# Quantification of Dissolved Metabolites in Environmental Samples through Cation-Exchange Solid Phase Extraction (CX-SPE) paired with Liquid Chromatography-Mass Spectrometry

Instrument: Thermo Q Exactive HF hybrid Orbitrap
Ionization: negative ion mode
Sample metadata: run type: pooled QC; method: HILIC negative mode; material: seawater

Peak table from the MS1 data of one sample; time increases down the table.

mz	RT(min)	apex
197.083	5.45	4.7e4
151.051	5.45	4.6e4
251.105	5.45	4.6e4
229.084	5.45	4.6e4
158.035	5.45	4.4e4
115.014	5.45	4.3e4
126.030	5.45	3.8e4
240.089	5.45	3.7e4
257.116	5.45	3.7e4
149.071	5.45	3.7e4
139.061	5.45	3.7e4
183.004	5.47	2.1e5
190.073	5.47	1.3e5
133.040	5.47	1.2e5
135.030	5.47	8.9e4
134.059	5.47	6.2e4
326.188	5.47	5.3e4
226.018	5.47	4.7e4
180.077	5.47	4.5e4
255.100	5.47	4.2e4
153.981	5.47	3.6e4
116.927	5.48	1.5e5
100.039	5.48	1.3e5
202.073	5.48	1.2e5
210.078	5.48	1.1e5
201.078	5.48	9.1e4
61.027	5.48	8.1e4
237.090	5.48	7.3e4
200.057	5.48	6.6e4
187.073	5.48	6.4e4
94.040	5.48	6.3e4
131.043	5.48	4.4e4
158.016	5.48	4.2e4
132.019	5.48	4.1e4
252.100	5.48	4.1e4
218.105	5.48	3.8e4
212.240	5.48	3.7e4
111.019	5.50	1.3e5
191.057	5.50	5.9e4
99.044	5.50	3.7e4
113.060	5.51	4.0e4
167.053	5.53	1.1e5
212.132	5.53	8.2e4
108.995	5.53	4.4e4
95.984	5.53	4.2e4
134.894	5.53	4.0e4
119.034	5.54	6.2e4
61.005	5.54	4.1e4
328.156	5.54	4.0e4
122.967	5.56	1.1e5
194.906	5.56	7.5e4
171.831	5.56	4.9e4
386.182	5.57	3.7e4
100.003	5.62	5.4e4
260.130	5.62	4.0e4
158.126	5.64	5.1e4
78.973	5.64	4.6e4
61.116	5.67	1.7e5
164.035	5.67	9.4e4
212.018	5.67	7.2e4
227.068	5.67	7.2e4
288.910	5.67	6.4e4
366.035	5.67	4.5e4
157.086	5.68	4.9e4
125.899	5.68	4.0e4
61.037	5.68	3.9e4
167.053	5.70	1.0e5
188.993	5.70	5.8e4
183.983	5.70	5.2e4
312.012	5.72	6.0e4
94.963	5.72	5.3e4
233.155	5.72	5.2e4
277.145	5.72	4.0e4
223.018	5.73	6.4e4
121.059	5.73	4.6e4
269.249	5.73	4.1e4
119.048	5.73	3.7e4
61.008	5.73	3.7e4
121.040	5.75	1.8e5
184.062	5.75	1.4e5
191.093	5.75	1.1e5
160.051	5.75	1.0e5
216.089	5.75	9.8e4
188.094	5.75	8.8e4
92.032	5.75	8.8e4
142.040	5.75	8.7e4
201.077	5.75	8.4e4
151.062	5.75	8.2e4
188.057	5.75	6.8e4
255.100	5.75	5.1e4
242.105	5.75	4.9e4
66.017	5.75	4.6e4
147.031	5.75	4.5e4
211.074	5.75	4.5e4
205.073	5.75	4.3e4
223.073	5.75	4.2e4
122.054	5.75	4.0e4
251.105	5.75	3.9e4
199.062	5.76	5.0e4
93.972	5.76	3.8e4
